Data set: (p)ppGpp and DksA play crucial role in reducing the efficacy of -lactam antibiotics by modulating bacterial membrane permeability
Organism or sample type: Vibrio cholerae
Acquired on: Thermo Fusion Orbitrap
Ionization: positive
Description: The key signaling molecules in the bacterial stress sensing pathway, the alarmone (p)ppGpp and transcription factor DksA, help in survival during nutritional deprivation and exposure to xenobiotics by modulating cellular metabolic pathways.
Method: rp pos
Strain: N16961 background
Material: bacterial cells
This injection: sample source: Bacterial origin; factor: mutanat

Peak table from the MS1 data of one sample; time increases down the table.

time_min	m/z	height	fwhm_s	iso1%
12.31	173.078	5.7e3	66	-
12.31	483.076	4.7e3	35	-
12.31	251.201	4.6e3	12	-
12.31	211.206	4.2e3	16	-
12.34	226.159	5.3e3	51	-
12.34	257.211	4.7e3	14	-
12.34	118.094	4.2e3	28	-
12.34	129.054	4.2e3	7	-
12.34	175.112	4.1e3	16	-
12.36	253.216	8.0e3	25	-
12.36	151.975	4.9e3	34	-
12.36	549.078	4.0e3	16	-
12.36	253.179	3.7e3	9	-
12.39	313.214	2.0e4	55	-
12.39	241.205	9.5e3	50	-
12.39	192.008	7.0e3	50	-
12.39	237.185	4.0e3	12	-
12.39	159.113	3.3e3	37	-
12.42	205.012	1.4e4	51	-
12.42	159.982	1.1e4	64	-
12.42	128.107	5.2e3	67	-
12.42	256.175	4.1e3	28	-
12.42	201.017	3.4e3	20	-
12.45	273.206	4.5e3	84	-
12.48	196.003	8.9e3	73	-
12.48	217.107	8.4e3	60	-
12.48	207.159	6.4e3	89	-
12.48	187.001	5.3e3	34	-
12.48	117.102	4.3e3	9	-
12.48	220.178	4.3e3	12	-
12.48	141.066	3.6e3	18	-
12.48	201.112	3.6e3	12	-
12.51	477.146	2.8e4	85	-
12.51	139.055	1.0e4	32	-
12.51	217.032	9.6e3	57	-
12.51	107.028	8.3e3	59	-
12.51	167.068	3.4e3	16	-
12.54	295.009	4.3e3	25	-
12.57	164.977	5.5e3	94	-
12.57	265.216	5.0e3	27	-
